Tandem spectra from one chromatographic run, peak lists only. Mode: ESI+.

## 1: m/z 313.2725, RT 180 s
163.0960 47
165.1479 30
169.1151 34
170.0843 57
185.0531 75
210.9904 27
257.1156 61
276.0219 78
279.2401 22
280.9285 24
294.1334 35
294.9364 28
296.1620 100
296.9969 69

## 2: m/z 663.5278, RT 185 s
495.1849 50
496.2406 11
519.9032 10
549.2401 10
551.2540 100
551.6257 13
552.1011 21
574.4283 18
585.0890 10
599.9501 14
607.3691 89
608.2538 25
624.6780 13
625.9238 11

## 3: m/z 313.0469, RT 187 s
108.9978 33
137.1270 29
160.9707 72
168.9655 26
201.0847 68
202.1472 44
212.1527 28
267.1204 47
289.8653 26
291.3345 24
292.9691 100
294.1907 64
295.9977 59
296.3088 35

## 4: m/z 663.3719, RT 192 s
336.1323 11
367.6795 11
417.3347 14
495.2278 67
496.1511 27
496.3355 10
537.3656 11
551.2986 70
552.2076 47
552.4219 13
607.2933 100
607.5663 16
608.3282 36
617.8876 21

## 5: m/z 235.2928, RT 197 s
119.1325 62
147.0250 12
148.0218 11
157.0560 33
159.1095 51
175.1162 56
175.9901 11
179.0531 12
185.1377 31
188.9967 26
191.1043 100
193.1722 31
203.0045 20
216.9905 10

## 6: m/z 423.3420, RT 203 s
279.9944 32
296.1780 39
312.0623 36
335.8969 45
336.1225 38
352.1242 46
359.0222 38
375.2026 31
376.1156 50
399.3345 54
404.1441 37
405.1382 55
406.0048 100
407.2197 74

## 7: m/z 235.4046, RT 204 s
128.1256 28
135.1782 18
147.1781 21
157.0683 31
159.1032 64
161.1155 15
175.0766 56
176.0115 31
189.0750 100
191.0167 25
192.0840 16
193.1162 37
217.1490 19
217.9594 22

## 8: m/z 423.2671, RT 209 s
169.0533 23
209.1781 45
213.1694 31
278.2719 36
312.0775 53
326.9595 24
343.7724 31
380.0846 22
383.1167 38
392.1072 40
403.8861 24
405.0369 100
406.0445 40
415.8990 23

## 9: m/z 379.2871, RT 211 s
136.0528 52
155.1117 49
157.0816 57
171.0118 100
200.9650 53
201.8344 44
251.0463 62
259.0642 62
309.2554 52
320.0234 54
332.3060 61
334.0978 48
359.9325 52
361.1737 59

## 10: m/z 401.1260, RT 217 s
133.0725 100
145.0255 46
171.0241 57
177.0784 56
189.0939 47
195.0796 70
215.0512 44
239.1030 52
251.1127 48
256.0491 53
295.0742 47
313.1024 43
358.0946 57
384.1696 61

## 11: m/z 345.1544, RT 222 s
169.0829 10
313.0920 100
314.0606 14
325.1056 5
327.0985 11
328.1597 4

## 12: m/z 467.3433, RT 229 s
252.9594 33
332.0734 45
336.0573 81
347.1155 37
382.1783 39
397.9280 34
405.1528 100
407.1100 40
423.1412 98
430.7808 38
448.0385 85
448.2067 35
449.1016 36
450.0003 37

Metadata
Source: Fungi
Instrument: amaZon X
Preparation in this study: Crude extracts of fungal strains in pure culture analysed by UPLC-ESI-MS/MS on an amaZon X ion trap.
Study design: Crude extracts of many fungal strains isolated from plant root endosphere were profiled by UPLC-ESI-MS/MS for chemotaxonomy. Each run is a different strain in pure culture.
Method: UPLC-ESI-MS/MS, amaZon X
Material: crude extract of pure fungal culture
Setting: root endosphere isolate
Data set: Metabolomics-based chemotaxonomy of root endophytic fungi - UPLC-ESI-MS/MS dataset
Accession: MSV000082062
